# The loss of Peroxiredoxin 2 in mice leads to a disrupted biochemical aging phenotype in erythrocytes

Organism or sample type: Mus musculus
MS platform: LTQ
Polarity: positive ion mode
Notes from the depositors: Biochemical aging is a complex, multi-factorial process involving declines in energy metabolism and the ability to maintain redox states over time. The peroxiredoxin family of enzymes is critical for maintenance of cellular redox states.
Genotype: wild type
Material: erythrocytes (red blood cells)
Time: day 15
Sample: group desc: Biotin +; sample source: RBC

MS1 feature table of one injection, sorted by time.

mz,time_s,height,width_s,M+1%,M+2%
811.7,247,7.5e3,4,-,-
599.4,247,1.7e4,2,39,-
322.5,247,9.3e3,7,-,-
328.2,248,1.3e4,8,-,-
414.3,248,1.0e4,2,-,-
607.2,248,7.8e3,3,-,-
270.1,248,3.8e4,2,-,-
287.1,248,1.4e4,6,-,-
294.1,248,1.1e4,5,-,-
292.1,248,1.1e4,4,-,-
946.3,248,9.9e3,5,-,-
502.0,248,8.7e3,2,-,-
622.2,249,9.8e3,2,-,-
435.4,249,8.1e3,3,-,-
369.3,249,9.1e3,7,-,-
628.4,249,8.0e3,3,-,-
340.4,250,8.4e3,2,-,-
411.6,250,4.2e4,6,-,-
342.0,250,8.9e3,5,-,-
810.3,250,8.5e3,1,-,-
577.0,250,7.7e3,5,48,-
255.0,250,3.7e4,2,-,-
226.1,250,2.6e4,3,-,-
405.5,250,1.3e4,3,-,-
575.0,250,1.3e4,3,-,-
342.5,250,8.9e3,3,-,-
254.0,251,7.2e4,3,-,-
194.2,251,6.6e4,4,-,-
253.3,251,4.0e4,2,-,-
410.5,251,3.2e4,5,-,-
643.4,251,1.6e4,2,-,-
605.2,251,1.1e4,2,-,-
408.3,251,8.8e3,3,-,-
315.1,251,2.2e4,2,-,-
283.1,251,1.6e4,13,-,-
303.1,251,1.3e4,3,-,-
349.2,251,8.3e3,2,-,-
332.1,251,7.8e3,4,-,-
390.1,252,3.7e4,2,-,-
388.9,252,1.1e4,3,-,-
347.2,252,7.8e3,7,-,-
373.1,252,2.3e4,3,41,-
453.3,252,9.3e3,6,-,-
360.3,252,7.6e3,1,-,-
432.5,252,7.4e3,3,-,-
592.9,252,4.5e4,1,14,14
376.3,252,1.8e4,3,-,-
475.8,252,1.2e4,3,-,-
372.4,252,1.2e4,4,-,-
537.3,252,8.8e3,3,-,-
381.3,252,8.7e3,2,-,-
671.6,253,3.0e4,1,64,-
148.3,253,2.8e4,50,-,-
387.2,253,9.8e3,3,-,-
294.4,253,9.5e3,5,-,-
528.2,253,7.6e3,2,-,-
187.0,253,5.4e4,13,-,-
650.3,253,1.5e4,1,-,-
312.3,253,9.2e3,5,-,-
402.4,254,1.0e4,10,-,-
687.5,254,1.2e4,3,47,-
469.1,254,8.9e3,2,-,-
946.1,254,8.2e3,5,-,-
400.3,254,7.9e3,4,-,-
303.1,255,1.1e4,7,-,-
489.6,255,8.6e3,4,-,-
811.0,255,1.2e4,4,-,-
411.1,256,4.7e4,5,-,-
666.2,256,2.0e4,2,22,-
326.5,256,1.2e4,3,-,-
157.2,256,4.4e4,14,-,-
356.1,256,1.1e4,6,-,-
380.1,256,8.4e3,3,-,-
336.3,256,8.3e3,5,-,-
390.1,257,3.3e4,2,-,-
355.2,257,1.8e4,4,-,-
292.1,257,1.1e4,5,-,-
810.1,257,1.0e4,1,-,-
377.1,257,9.4e3,6,-,-
483.3,257,7.9e3,4,-,-
178.1,257,2.5e4,37,-,-
664.3,257,1.5e4,2,30,-
389.2,257,1.1e4,3,-,-
372.2,257,1.0e4,3,-,-
379.1,257,8.0e3,3,-,-
315.1,258,1.5e4,7,-,-
294.1,258,1.5e4,6,-,-
333.1,258,9.2e3,5,-,-
371.3,258,9.0e3,3,-,-
337.0,258,1.9e4,2,-,-
320.1,258,1.0e4,7,-,-
329.4,258,2.9e4,2,-,-
453.9,258,1.9e4,9,-,-
374.5,258,1.8e4,2,-,-
277.2,258,1.3e4,10,-,-
513.2,258,1.0e4,3,-,-
678.2,258,9.2e3,2,-,-
400.4,258,8.5e3,3,-,-
312.2,259,1.4e4,5,-,-
416.2,259,1.3e4,3,-,-
375.1,259,1.2e4,3,-,-
305.1,259,1.1e4,10,-,-
422.1,259,1.0e4,3,-,-
812.1,260,1.5e4,3,-,-
523.1,260,1.5e4,3,39,-
450.1,260,9.4e3,3,-,-
347.2,260,7.6e3,4,-,-
409.2,260,1.7e4,14,-,-
117.2,260,1.6e4,11,-,-
425.3,260,9.1e3,3,-,-
528.0,260,7.7e3,6,-,-
391.1,261,5.0e4,3,-,-
361.7,261,1.9e4,2,-,-
537.8,261,1.5e4,2,-,-
542.4,261,9.5e3,3,-,-
362.1,261,1.4e4,3,-,-
526.1,261,1.1e4,3,-,-
393.1,261,8.7e3,3,-,-
448.2,262,2.6e4,5,-,-
552.5,262,1.2e4,3,-,-
552.1,262,1.1e4,3,26,-
557.0,263,8.6e3,3,46,-
116.2,263,1.3e4,73,-,-
273.1,264,2.4e4,7,-,-
664.3,264,1.4e4,1,30,-
571.8,264,8.0e3,3,-,-
810.8,264,1.6e4,16,-,-
105.1,264,1.5e4,8,-,-
584.1,264,9.7e3,3,49,-
618.2,264,2.2e4,3,59,-
371.2,264,8.5e3,8,-,-
387.3,265,2.4e4,7,-,-
577.1,265,1.3e4,1,42,-
581.8,265,1.3e4,2,-,-
382.1,265,4.3e4,3,-,-
338.1,265,3.0e4,3,-,-
281.1,265,2.5e4,2,-,-
383.3,265,2.2e4,11,-,-
407.4,265,1.8e4,16,-,-
347.1,265,1.1e4,4,-,-
348.1,265,9.8e3,3,-,-
113.2,265,9.2e3,2,-,-
346.1,266,1.2e4,10,-,-
282.1,266,8.8e3,13,-,-
597.1,266,7.9e3,2,47,-
425.2,266,7.8e3,11,-,-
231.1,266,4.6e4,3,-,-
409.5,267,1.2e4,3,-,-
465.2,267,1.0e4,3,-,-
526.2,267,8.3e3,5,-,-
486.2,267,7.8e3,6,48,-
431.3,267,2.5e4,4,34,-
606.3,267,8.0e3,3,-,-
142.2,267,7.6e3,14,-,-
504.1,268,2.4e4,3,37,-
315.2,268,1.8e4,5,-,-
626.2,268,1.0e4,3,32,-
625.4,268,8.2e3,3,-,-
303.1,268,1.3e4,10,-,-
456.2,268,1.3e4,5,-,-
381.4,268,9.6e3,4,-,-
370.3,268,8.0e3,10,-,-
457.2,268,8.0e3,3,-,-
131.2,269,1.5e4,36,-,-
641.0,269,1.3e4,3,-,-
640.4,269,1.2e4,2,-,-
635.4,269,8.8e3,4,-,-
536.0,269,8.4e3,3,-,-
220.0,269,4.3e4,3,-,-
453.2,269,1.0e4,6,-,-
470.2,270,3.5e4,2,38,18
192.1,270,2.6e4,3,-,-
475.3,270,2.3e4,2,-,-
534.3,270,9.7e3,6,45,-
539.9,270,8.0e3,3,-,-
649.5,270,7.5e3,5,-,-
230.1,270,2.6e4,7,-,-
405.3,270,1.4e4,3,-,-
408.5,270,1.3e4,9,-,-
404.1,270,1.3e4,2,-,-
655.4,270,9.7e3,3,-,-
504.0,271,2.6e4,3,30,-
665.5,271,1.1e4,2,-,-
410.3,271,2.7e4,9,-,-
412.8,271,1.7e4,5,-,-
309.2,271,1.2e4,23,-,-
319.0,271,9.8e3,4,-,-
506.2,271,8.6e3,3,-,-
408.1,271,8.3e3,4,-,-
515.2,271,7.7e3,2,-,-
519.3,272,1.2e4,3,-,-
122.3,272,9.9e3,8,-,-
596.1,272,8.0e3,2,-,-
270.0,272,4.2e4,3,-,-
236.0,272,3.2e4,3,-,-
528.2,272,1.0e4,3,-,-
519.5,272,9.0e3,4,-,-
415.5,272,8.6e3,4,-,-
450.2,272,7.7e3,3,-,-
214.2,273,3.4e4,3,-,-
